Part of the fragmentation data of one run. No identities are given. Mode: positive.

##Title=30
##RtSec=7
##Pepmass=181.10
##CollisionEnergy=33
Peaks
133.00 (59%)
134.05 (100%)
134.97 (24%)
148.92 (2%)
162.13 (8%)
163.04 (30%)
164.16 (4%)

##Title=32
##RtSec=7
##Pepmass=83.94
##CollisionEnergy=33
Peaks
74.01 (1%)
83.84 (100%)

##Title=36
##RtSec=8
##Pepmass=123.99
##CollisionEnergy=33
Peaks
67.78 (8%)
94.92 (2%)
105.88 (3%)
106.89 (100%)
123.90 (60%)

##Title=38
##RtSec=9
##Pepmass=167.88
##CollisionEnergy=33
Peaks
83.86 (7%)
84.95 (4%)
121.05 (27%)
121.98 (14%)
123.08 (7%)
124.08 (2%)
125.06 (3%)
130.18 (2%)
132.07 (3%)
134.80 (10%)
136.08 (2%)
138.93 (13%)
139.99 (17%)
148.94 (34%)
149.89 (100%)
151.04 (53%)
167.86 (6%)

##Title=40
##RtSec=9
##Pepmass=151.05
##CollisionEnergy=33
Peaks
88.91 (4%)
105.07 (3%)
106.96 (5%)
108.95 (4%)
121.93 (13%)
122.92 (100%)
124.07 (13%)
131.17 (7%)
131.95 (52%)
133.00 (40%)
134.08 (4%)
151.00 (37%)

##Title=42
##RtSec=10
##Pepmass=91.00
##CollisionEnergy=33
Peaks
62.01 (2%)
72.85 (10%)
90.87 (100%)

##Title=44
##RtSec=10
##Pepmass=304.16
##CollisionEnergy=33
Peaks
199.14 (21%)
285.20 (2%)
286.24 (10%)
286.97 (100%)

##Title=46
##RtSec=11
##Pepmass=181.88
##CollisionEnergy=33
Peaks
133.07 (48%)
134.07 (100%)
135.02 (36%)
136.09 (4%)
161.96 (3%)
163.18 (8%)
163.94 (17%)
164.95 (2%)

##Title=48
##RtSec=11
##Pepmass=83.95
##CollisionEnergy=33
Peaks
82.98 (5%)
83.86 (100%)

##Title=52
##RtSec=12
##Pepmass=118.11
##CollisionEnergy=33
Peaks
72.06 (4%)
73.09 (1%)
74.01 (1%)
74.87 (2%)
84.89 (1%)
88.98 (1%)
90.01 (1%)
90.87 (1%)
98.94 (2%)
99.94 (4%)
100.99 (3%)
117.96 (100%)

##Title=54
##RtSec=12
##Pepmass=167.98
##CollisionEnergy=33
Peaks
83.97 (3%)
84.91 (3%)
107.02 (3%)
120.87 (24%)
122.03 (13%)
123.01 (6%)
132.00 (2%)
135.00 (7%)
139.01 (8%)
140.14 (16%)
149.07 (40%)
149.95 (100%)
150.95 (40%)
168.15 (3%)

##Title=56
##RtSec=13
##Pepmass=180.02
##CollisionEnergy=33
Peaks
123.02 (5%)
131.91 (10%)
132.94 (63%)
134.05 (66%)
135.02 (19%)
135.97 (2%)
144.94 (2%)
146.93 (6%)
150.96 (8%)
151.96 (4%)
160.92 (16%)
162.07 (24%)
162.95 (100%)
180.10 (3%)

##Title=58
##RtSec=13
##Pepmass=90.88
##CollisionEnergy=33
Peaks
61.86 (6%)
71.91 (2%)
72.89 (10%)
90.92 (100%)

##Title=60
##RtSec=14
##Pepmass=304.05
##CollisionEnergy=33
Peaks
110.97 (2%)
199.12 (20%)
286.14 (7%)
286.85 (100%)

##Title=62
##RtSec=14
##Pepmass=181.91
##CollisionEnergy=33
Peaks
133.03 (48%)
134.05 (100%)
135.07 (41%)
136.09 (5%)
148.82 (2%)
162.05 (3%)
163.05 (7%)
163.95 (24%)
165.03 (3%)

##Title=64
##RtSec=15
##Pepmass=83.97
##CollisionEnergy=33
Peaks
83.15 (10%)
83.81 (100%)

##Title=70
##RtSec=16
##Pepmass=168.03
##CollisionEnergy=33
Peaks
83.93 (4%)
84.87 (4%)
107.02 (3%)
120.97 (22%)
121.95 (17%)
123.00 (5%)
125.02 (3%)
132.04 (3%)
134.84 (6%)
136.10 (2%)
139.02 (8%)
140.01 (19%)
148.96 (39%)
149.89 (100%)
150.94 (51%)
167.97 (5%)

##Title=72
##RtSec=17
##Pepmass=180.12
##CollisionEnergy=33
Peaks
123.12 (4%)
131.94 (8%)
132.94 (80%)
133.89 (100%)
135.05 (26%)
145.03 (2%)
146.86 (5%)
151.02 (8%)
151.98 (3%)
160.84 (14%)
161.89 (21%)
163.01 (92%)
180.05 (4%)

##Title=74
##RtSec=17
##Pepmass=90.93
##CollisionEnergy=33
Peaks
61.82 (5%)
72.07 (1%)
72.87 (10%)
73.97 (3%)
90.88 (100%)

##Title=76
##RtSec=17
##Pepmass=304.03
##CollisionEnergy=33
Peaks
199.09 (20%)
286.75 (100%)

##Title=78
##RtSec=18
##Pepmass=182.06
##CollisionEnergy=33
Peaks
133.02 (49%)
134.09 (100%)
135.08 (39%)
135.98 (6%)
162.04 (4%)
163.22 (9%)
163.89 (21%)
165.04 (5%)

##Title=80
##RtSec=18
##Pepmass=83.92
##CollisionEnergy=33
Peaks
74.02 (1%)
83.79 (100%)

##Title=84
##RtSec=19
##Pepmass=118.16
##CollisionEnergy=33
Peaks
71.89 (5%)
74.02 (1%)
74.98 (2%)
84.91 (1%)
90.00 (1%)
98.99 (1%)
99.92 (6%)
100.91 (3%)
117.92 (100%)

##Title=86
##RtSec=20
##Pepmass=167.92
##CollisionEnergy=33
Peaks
84.01 (7%)
84.94 (4%)
106.78 (3%)
108.98 (2%)
120.37 (3%)
121.00 (24%)
121.91 (16%)
123.09 (7%)
125.01 (4%)
126.07 (2%)
131.19 (6%)
132.09 (2%)
134.88 (6%)
138.96 (13%)
139.90 (18%)
148.08 (2%)
148.99 (38%)
149.84 (100%)
150.99 (62%)
167.87 (3%)

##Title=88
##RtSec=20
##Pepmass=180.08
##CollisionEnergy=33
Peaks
122.98 (4%)
131.99 (10%)
132.95 (72%)
134.03 (92%)
135.10 (27%)
136.04 (2%)
146.91 (5%)
147.97 (2%)
150.91 (7%)
151.99 (3%)
160.90 (14%)
161.95 (20%)
162.96 (100%)
180.13 (5%)

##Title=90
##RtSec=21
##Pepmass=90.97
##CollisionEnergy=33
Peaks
61.82 (4%)
72.98 (12%)
73.92 (4%)
90.88 (100%)

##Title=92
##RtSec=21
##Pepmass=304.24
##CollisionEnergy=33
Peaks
199.07 (17%)
286.19 (11%)
286.86 (100%)

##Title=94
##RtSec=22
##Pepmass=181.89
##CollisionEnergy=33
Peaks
133.10 (51%)
134.01 (100%)
135.03 (38%)
136.07 (5%)
161.98 (3%)
163.24 (8%)
164.02 (16%)
165.08 (3%)

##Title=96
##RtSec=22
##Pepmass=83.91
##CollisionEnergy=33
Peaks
83.04 (7%)
83.92 (100%)

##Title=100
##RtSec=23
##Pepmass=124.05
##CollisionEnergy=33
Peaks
67.72 (9%)
94.82 (3%)
106.07 (6%)
106.97 (100%)
123.89 (73%)

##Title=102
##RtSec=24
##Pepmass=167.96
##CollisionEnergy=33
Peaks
83.88 (5%)
84.90 (5%)
106.93 (3%)
120.22 (3%)
120.95 (26%)
122.05 (15%)
123.06 (7%)
124.04 (2%)
130.14 (2%)
131.08 (2%)
132.01 (3%)
134.89 (7%)
135.91 (2%)
138.96 (10%)
140.11 (17%)
148.96 (31%)
149.91 (100%)
151.01 (47%)
168.22 (2%)

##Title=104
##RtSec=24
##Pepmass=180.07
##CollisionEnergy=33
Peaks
123.00 (4%)
132.07 (11%)
133.05 (90%)
134.05 (95%)
135.08 (25%)
136.11 (2%)
146.72 (5%)
148.02 (2%)
150.92 (8%)
151.99 (4%)
160.93 (18%)
161.98 (17%)
163.02 (100%)
179.99 (4%)

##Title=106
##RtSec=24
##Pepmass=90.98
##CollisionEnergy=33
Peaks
61.80 (4%)
72.96 (8%)
73.78 (4%)
90.99 (100%)

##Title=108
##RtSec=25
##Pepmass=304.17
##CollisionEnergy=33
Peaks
199.11 (20%)
286.13 (10%)
286.88 (100%)

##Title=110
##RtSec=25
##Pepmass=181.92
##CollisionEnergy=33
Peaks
133.02 (49%)
133.97 (100%)
134.98 (39%)
136.11 (5%)
160.89 (2%)
161.90 (4%)
163.07 (5%)
163.96 (17%)
165.05 (4%)

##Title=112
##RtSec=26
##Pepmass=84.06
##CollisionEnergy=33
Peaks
65.95 (1%)
83.86 (100%)

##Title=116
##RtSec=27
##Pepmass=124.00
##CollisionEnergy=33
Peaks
56.84 (2%)
67.84 (8%)
78.81 (2%)
94.90 (2%)
106.22 (7%)
106.87 (100%)
123.95 (63%)

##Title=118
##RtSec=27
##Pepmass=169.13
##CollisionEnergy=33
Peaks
84.84 (3%)
108.84 (3%)
122.05 (5%)
123.01 (7%)
125.06 (2%)
131.93 (2%)
132.98 (3%)
139.26 (2%)
140.17 (11%)
141.06 (100%)
150.02 (20%)
150.96 (61%)
152.03 (25%)

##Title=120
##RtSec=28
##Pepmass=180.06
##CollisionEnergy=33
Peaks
122.99 (3%)
132.04 (8%)
132.99 (66%)
134.06 (78%)
135.00 (20%)
146.98 (4%)
150.89 (7%)
152.07 (3%)
160.99 (13%)
161.98 (19%)
163.04 (100%)
179.98 (3%)

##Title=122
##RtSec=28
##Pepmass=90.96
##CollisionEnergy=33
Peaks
61.72 (4%)
71.99 (2%)
72.85 (11%)
73.89 (4%)
90.88 (100%)

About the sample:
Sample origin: Nicotiana tabacum
Sample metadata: material: leaf; strain: White Burley; method: LC-MS positive ion mode, Thermo LTQ
Title: M-CMV infected Nicotiana tabacum
Repository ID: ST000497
